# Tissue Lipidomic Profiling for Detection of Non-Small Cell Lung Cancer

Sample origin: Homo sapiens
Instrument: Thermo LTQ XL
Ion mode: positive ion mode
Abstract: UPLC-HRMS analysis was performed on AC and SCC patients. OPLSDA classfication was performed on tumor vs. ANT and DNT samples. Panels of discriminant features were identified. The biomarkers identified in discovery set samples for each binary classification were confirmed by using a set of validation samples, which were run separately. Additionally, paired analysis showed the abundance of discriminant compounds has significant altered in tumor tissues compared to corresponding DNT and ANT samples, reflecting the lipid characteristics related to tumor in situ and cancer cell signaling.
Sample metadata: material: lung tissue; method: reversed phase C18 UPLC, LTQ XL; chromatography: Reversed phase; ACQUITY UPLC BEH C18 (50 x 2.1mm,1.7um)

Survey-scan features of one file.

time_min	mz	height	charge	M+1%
9.87	843.5816	7.9e4	-	-
9.87	174.9136	4.7e4	-	-
9.87	655.5296	4.6e4	-	-
9.87	786.1888	4.5e4	-	-
9.87	786.9169	4.4e4	2	108
9.87	659.5429	4.4e4	-	-
9.87	786.2373	3.5e4	-	-
9.87	241.6369	2.9e4	-	-
9.87	634.5396	2.9e4	-	-
9.87	315.6075	2.4e4	-	-
9.87	789.0555	2.3e4	3	125
9.88	789.6283	8.1e4	-	-
9.88	786.3380	6.7e4	2	97
9.88	660.5553	4.4e4	-	-
9.88	787.0206	3.3e4	-	-
9.90	786.3730	1.1e5	3	134
9.90	786.9261	7.8e4	1	46
9.90	196.9032	7.1e4	-	-
9.90	786.2904	5.8e4	2	131
9.90	787.7570	5.4e4	-	-
9.90	786.2107	4.6e4	-	-
9.90	787.3728	4.2e4	3	175
9.90	786.8997	4.1e4	-	-
9.90	789.1704	3.9e4	-	-
9.90	786.1659	3.7e4	-	-
9.90	788.0672	3.7e4	-	-
9.90	787.8686	3.5e4	-	-
9.90	793.0479	3.0e4	-	-
9.90	788.8975	2.7e4	2	105
9.90	190.9226	2.3e4	-	-
9.90	171.1490	2.0e4	-	-
9.91	196.6527	1.5e5	-	-
9.91	197.1582	1.2e5	-	-
9.91	809.5837	9.0e4	-	-
9.91	174.9142	7.9e4	-	-
9.91	786.3228	5.3e4	2	148
9.91	797.5896	5.2e4	2	91
9.91	786.2507	4.9e4	-	-
9.91	786.1817	4.7e4	-	-
9.91	429.5742	4.5e4	-	-
9.91	786.1997	4.4e4	-	-
9.91	785.6031	4.0e4	2	95
9.91	655.5165	3.6e4	-	-
9.91	786.1526	3.5e4	1	70
9.91	1190.8878	3.4e4	-	-
9.91	788.0204	2.8e4	-	-
9.91	197.0792	2.7e4	-	-
9.91	788.9701	2.3e4	-	-
9.91	771.5776	2.3e4	-	-
9.91	788.9796	2.3e4	-	-
9.91	794.0610	2.0e4	-	-
9.93	786.5153	1.5e5	-	-
9.93	788.5667	9.1e4	-	-
9.93	786.4035	9.0e4	3	107
9.93	786.3485	6.6e4	2	108
9.93	786.3066	6.0e4	2	130
9.93	787.7333	5.6e4	-	-
9.93	786.2805	5.0e4	2	154
9.93	786.2295	4.0e4	-	-
9.93	786.9784	4.0e4	2	135
9.93	787.0016	3.6e4	-	-
9.93	655.5463	2.6e4	-	-
9.93	786.9661	2.3e4	-	-
9.93	789.2109	2.3e4	-	-
9.94	786.7128	1.4e5	1	51
9.94	786.4391	1.2e5	3	76
9.94	197.1547	1.0e5	-	-
9.94	196.7779	6.4e4	-	-
9.94	786.3132	6.4e4	2	122
9.94	786.3329	6.0e4	-	-
9.94	786.8820	5.9e4	-	-
9.94	787.4409	5.2e4	-	-
9.94	786.2737	5.2e4	1	57
9.94	199.0895	4.1e4	-	-
9.94	787.7827	3.3e4	-	-
9.94	1484.1493	2.1e4	-	-
9.94	789.2363	2.1e4	-	-
9.96	787.6590	1.6e5	1	25
9.96	752.5598	1.6e5	1	55
9.96	786.4142	1.1e5	1	34
9.96	786.4645	1.1e5	-	-
9.96	786.3559	7.2e4	2	87
9.96	787.7503	5.7e4	-	-
9.96	786.7987	5.5e4	1	62
9.96	787.8400	4.9e4	1	54
9.96	787.0319	4.1e4	3	75
9.96	791.6104	3.5e4	-	-
9.96	787.1890	3.5e4	-	-
9.96	780.2361	2.8e4	-	-
9.96	524.5072	2.2e4	-	-
9.96	796.2988	2.2e4	-	-
9.96	789.1547	2.2e4	-	-
9.97	692.5220	1.9e5	1	39
9.97	786.7312	1.0e5	-	-
9.97	786.4214	8.2e4	1	47
9.97	786.3642	5.9e4	2	63
9.97	786.9407	3.8e4	3	77
9.97	757.5570	3.4e4	-	-
9.97	824.5534	3.3e4	-	-
9.97	810.6712	3.0e4	-	-
9.99	197.1624	9.2e4	-	-
9.99	658.5393	7.6e4	-	-
9.99	1498.1209	6.2e4	1	85
9.99	760.6329	5.4e4	-	-
9.99	684.5556	4.2e4	-	-
9.99	1472.1041	3.6e4	-	-
9.99	760.4680	2.7e4	-	-
9.99	735.5433	2.7e4	-	-
9.99	787.0851	2.5e4	3	153
10.00	824.6137	2.3e5	-	-
10.00	786.6758	2.1e5	1	50
10.00	787.5227	7.0e4	-	-
10.00	1453.1024	5.1e4	-	-
10.00	710.5714	4.5e4	-	-
10.00	786.9528	4.3e4	1	67
10.00	786.9071	3.8e4	-	-
10.00	787.8835	2.9e4	-	-
10.00	315.6028	2.0e4	-	-
10.00	661.5570	1.9e4	-	-
10.01	808.5801	2.1e5	-	-
10.01	1478.1135	1.2e5	-	-
10.01	540.5339	9.9e4	1	49
10.01	1261.8127	4.3e4	-	-
10.01	577.4820	3.4e4	-	-
10.01	811.5707	2.8e4	-	-
10.01	787.2184	2.4e4	-	-
10.01	787.2355	1.9e4	-	-
10.03	786.4983	1.3e5	1	41
10.03	760.5493	9.6e4	1	58
10.03	760.5335	5.9e4	-	-
10.03	748.6198	4.0e4	-	-
10.03	1456.0732	2.4e4	1	106
10.03	819.6067	1.9e4	-	-
10.04	764.5594	1.1e5	-	-
10.04	1482.1440	5.2e4	-	-
10.04	786.3110	4.4e4	-	-
10.06	825.6169	1.2e5	1	38
10.06	760.6573	4.9e4	-	-
10.06	1262.8149	3.2e4	1	55
10.06	628.5217	2.4e4	-	-
10.07	1479.1164	1.0e5	1	55
10.07	199.0839	6.7e4	-	-
10.07	748.6096	5.9e4	-	-
10.07	748.5570	5.4e4	-	-
10.07	786.7318	5.0e4	-	-
10.07	1452.0962	4.9e4	-	-
10.07	1466.1123	4.7e4	1	71
10.07	760.5098	3.0e4	-	-
10.07	760.6687	2.4e4	-	-
10.07	197.0776	2.1e4	-	-
10.07	854.5886	1.9e4	-	-
10.09	846.6345	9.5e4	1	61
10.09	768.4730	3.8e4	-	-
10.09	718.5764	2.8e4	-	-
10.09	760.6917	2.7e4	-	-
10.09	786.3728	2.6e4	-	-
10.09	834.5987	2.0e4	-	-
10.10	856.5891	6.6e4	1	54
10.10	577.5003	2.9e4	-	-
10.10	197.2385	2.3e4	-	-
10.12	765.5620	5.4e4	-	-
10.12	796.3352	4.4e4	-	-
10.13	1436.0681	6.2e4	1	79
10.13	728.6027	4.1e4	1	72
10.13	627.5219	2.5e4	-	-
10.13	740.5214	2.2e4	-	-
10.13	152.0996	2.2e4	-	-
10.13	241.6374	2.0e4	-	-
10.14	197.1580	9.7e4	-	-
10.14	768.6191	9.5e4	-	-
10.14	759.6107	3.9e4	-	-
10.14	172.7971	3.8e4	-	-
10.14	822.6170	3.7e4	-	-
10.14	680.4795	2.9e4	-	-
10.14	1495.0941	2.9e4	-	-
10.14	784.6357	2.3e4	-	-
10.14	769.6494	1.8e4	-	-
10.16	786.5532	1.5e5	-	-
10.16	769.5239	9.7e4	-	-
10.16	769.5100	5.2e4	-	-
10.16	769.4781	3.2e4	-	-
10.16	811.6269	3.2e4	-	-
10.16	1490.0890	2.7e4	-	-
10.16	966.5485	2.7e4	-	-
10.16	914.6621	2.4e4	-	-
10.16	194.3772	2.3e4	-	-
10.16	655.5353	2.2e4	-	-
10.16	760.5147	2.2e4	-	-
10.16	808.6189	2.2e4	-	-
10.16	785.5861	2.0e4	-	-
10.16	848.6514	2.0e4	-	-
10.17	170.6809	1.1e5	-	-
10.17	769.5929	9.7e4	-	-
10.17	172.6856	4.5e4	-	-
10.19	1496.0929	3.2e4	-	-
10.20	170.7924	9.8e4	-	-
10.20	627.5140	6.1e4	-	-
10.20	627.5008	6.1e4	1	59
10.20	768.6657	4.7e4	1	45
10.20	813.6392	3.7e4	-	-
10.20	774.6214	3.6e4	-	-
10.20	1229.7278	2.0e4	-	-
10.22	768.6545	4.4e4	-	-
10.22	768.4465	3.6e4	-	-
10.22	171.1490	3.5e4	-	-
10.22	627.4897	3.4e4	-	-
10.22	768.6734	3.3e4	1	63
10.22	768.7111	2.9e4	-	-
10.22	192.3918	2.4e4	-	-
10.22	604.5082	2.0e4	-	-
10.23	768.6028	1.1e5	1	59
10.23	786.5360	1.0e5	-	-
10.23	758.6072	9.0e4	-	-
10.23	865.5764	8.6e4	-	-
10.23	772.5652	6.5e4	-	-
10.23	786.7119	5.9e4	1	34
10.23	199.0855	5.9e4	-	-
10.23	1462.0818	5.6e4	1	92
10.23	192.1410	5.6e4	-	-
10.23	786.6971	5.2e4	-	-
10.23	768.4403	4.2e4	-	-
10.23	429.5881	3.5e4	-	-
10.23	603.5173	3.4e4	-	-
10.23	769.6247	3.3e4	-	-
10.23	768.6845	3.0e4	-	-
10.23	966.5680	2.5e4	-	-
10.23	768.4035	2.4e4	-	-
10.23	744.6002	2.4e4	-	-
10.23	787.7330	2.3e4	-	-
10.25	768.5213	1.8e5	1	48
10.25	768.4973	8.3e4	1	49
10.25	787.6767	4.4e4	-	-
10.25	768.6469	3.9e4	-	-
10.25	628.5150	3.6e4	-	-
10.25	618.6051	2.7e4	-	-
10.25	870.6548	2.6e4	-	-
10.26	768.5892	2.2e5	1	29
10.26	768.5319	2.0e5	1	45
10.26	768.5932	1.6e5	1	40
10.26	768.6109	9.6e4	1	37
10.26	768.6385	5.9e4	1	43
10.26	768.4696	4.8e4	-	-
10.26	788.5838	3.9e4	-	-
10.26	882.5663	3.4e4	-	-
10.26	734.5411	2.8e4	-	-
10.26	653.5228	2.5e4	-	-
10.27	605.5492	4.6e4	-	-
10.27	866.5816	3.7e4	-	-
10.27	744.5320	2.8e4	-	-
10.27	745.5773	2.0e4	-	-
10.27	745.6174	1.9e4	-	-
10.29	768.5104	8.7e4	-	-
10.29	627.5070	6.8e4	-	-
10.29	784.5851	4.7e4	-	-
10.29	908.6019	2.4e4	-	-
10.29	1493.1325	2.2e4	-	-
10.29	226.1285	2.2e4	-	-
10.29	589.5656	2.0e4	-	-
10.30	799.6281	8.5e4	-	-
10.30	603.4999	5.0e4	-	-
10.30	760.6270	3.7e4	-	-
10.30	605.5133	2.6e4	-	-
10.30	786.3898	2.5e4	-	-
10.30	786.8296	2.2e4	-	-
10.30	778.5768	1.9e4	-	-
10.32	888.6450	4.7e4	1	44
10.32	199.0879	3.9e4	-	-
10.32	606.5524	2.2e4	-	-
10.32	786.3470	1.9e4	-	-
10.33	764.5440	1.3e5	1	53
10.33	197.1617	7.4e4	-	-
10.33	769.5365	5.5e4	-	-
10.33	760.5612	3.4e4	-	-
10.33	1492.1284	2.7e4	-	-
10.33	933.6212	2.0e4	-	-
10.35	786.5443	6.8e4	-	-
10.35	759.5729	4.5e4	-	-
10.35	873.6536	4.1e4	-	-
10.35	703.5740	3.2e4	-	-
10.35	1478.1626	3.2e4	-	-
10.35	338.3414	1.9e4	-	-
10.36	786.5141	3.2e4	-	-
10.39	1486.1202	1.6e5	1	92
10.39	1462.1175	5.5e4	1	94
10.39	199.0897	4.8e4	-	-
10.39	553.5371	4.3e4	-	-
10.39	1478.1479	2.5e4	-	-
10.39	933.6267	1.8e4	-	-
10.41	718.6097	1.1e5	1	36
10.41	758.5693	8.6e4	-	-
10.41	197.1560	6.7e4	-	-
10.41	718.5111	6.2e4	1	43
10.41	718.6299	6.0e4	-	-
10.41	768.5955	6.0e4	-	-
10.41	790.4863	3.1e4	-	-
10.41	769.5247	3.0e4	-	-
10.41	196.1541	2.2e4	-	-
10.41	722.5863	2.1e4	-	-
10.41	681.4837	1.8e4	-	-
10.41	874.6581	1.8e4	-	-
10.42	770.5807	3.7e4	-	-
10.42	790.6235	3.6e4	-	-
10.42	199.0922	2.5e4	-	-
10.42	605.5293	2.4e4	-	-
10.42	524.3335	2.2e4	-	-
10.42	629.5189	2.0e4	-	-
10.42	867.5912	1.9e4	-	-
10.43	1436.1391	7.9e4	1	71
10.43	786.6537	7.3e4	-	-
10.43	719.6012	4.6e4	-	-
10.43	820.5831	3.2e4	-	-
10.43	179.6459	2.6e4	-	-
10.43	1479.1641	2.4e4	1	59
10.43	541.5378	2.4e4	-	-
10.43	741.5598	1.9e4	-	-
10.45	552.5340	1.1e5	-	-
10.45	872.6505	7.4e4	-	-
10.45	197.1529	6.8e4	-	-
10.45	812.5373	4.4e4	-	-
10.45	628.4980	3.1e4	-	-
10.45	605.4900	2.0e4	-	-
10.46	786.5523	5.0e4	-	-
10.46	790.6140	3.7e4	1	58
10.46	718.4981	2.9e4	-	-
10.46	718.6891	1.8e4	-	-
10.48	718.6323	4.3e4	-	-
10.48	796.6399	4.2e4	-	-
10.48	908.6192	3.6e4	1	68
10.48	1495.1321	3.3e4	1	75
10.48	718.5124	2.6e4	-	-
10.49	866.5884	4.1e4	-	-
10.49	740.5567	3.5e4	-	-
10.49	786.6978	2.8e4	-	-
10.49	1438.1473	2.6e4	-	-
10.49	821.5855	2.0e4	-	-
10.51	778.5639	1.5e5	1	15
10.51	605.4995	5.1e4	-	-
10.51	1462.1631	4.0e4	-	-
10.51	197.6423	2.7e4	-	-
10.52	802.5721	4.0e4	1	44
10.52	429.6123	3.3e4	-	-
10.52	703.5763	2.9e4	1	47
10.52	835.6154	2.4e4	-	-
10.52	766.5743	1.9e4	-	-
10.54	791.5929	5.4e4	-	-
10.54	790.6303	3.8e4	-	-
10.54	775.6249	2.4e4	-	-
10.54	790.4728	2.1e4	-	-
10.55	1471.1289	5.7e4	-	-
10.55	813.5720	5.1e4	-	-
10.55	790.5114	4.0e4	-	-
10.55	1492.1697	3.7e4	-	-
10.55	790.4875	3.5e4	1	59
10.55	791.5998	3.3e4	-	-
10.55	786.6696	2.6e4	-	-
10.55	785.5885	1.9e4	-	-
10.57	790.5300	9.5e4	1	50
10.57	812.5235	6.0e4	1	43
10.57	838.6108	4.9e4	-	-
10.57	199.0866	4.8e4	-	-
10.57	790.6410	2.7e4	-	-
10.57	812.3663	2.1e4	-	-
10.58	794.5788	1.3e5	1	46
10.58	812.7024	5.6e4	-	-
10.58	812.4890	3.8e4	-	-
10.58	714.5433	2.9e4	-	-
10.58	814.5866	2.9e4	-	-
10.58	769.5796	2.7e4	-	-
10.58	814.6479	2.6e4	-	-
10.58	748.5182	2.5e4	-	-
10.59	848.6501	1.0e5	1	49
10.59	812.5581	7.8e4	1	48
10.59	812.5102	4.8e4	-	-
10.59	914.6604	4.5e4	1	77
10.59	1466.1515	4.5e4	1	100
10.59	748.6273	4.1e4	-	-
10.59	797.6061	4.0e4	-	-
10.59	1493.1753	3.4e4	-	-
10.59	812.4365	2.2e4	-	-
10.61	605.5102	7.0e4	1	56
10.61	197.1618	6.8e4	-	-
10.61	1470.1244	5.3e4	-	-
10.61	838.6512	4.1e4	-	-
10.61	753.5923	2.9e4	-	-
10.61	760.6042	2.2e4	-	-
10.61	618.6407	2.2e4	-	-
10.61	966.6235	2.0e4	-	-
10.61	188.1421	1.9e4	-	-
10.62	203.1566	6.0e4	-	-
10.62	749.6141	4.1e4	-	-
10.62	835.6666	3.6e4	1	54
10.62	606.5020	3.3e4	-	-
10.62	187.1487	2.0e4	-	-
10.64	197.1575	7.6e4	-	-
10.64	834.5960	7.4e4	1	33
10.64	203.4073	3.0e4	-	-
10.64	808.6200	2.8e4	-	-
10.65	812.6545	2.1e5	1	61
10.65	812.5459	9.7e4	1	58
10.65	812.5667	8.4e4	-	-
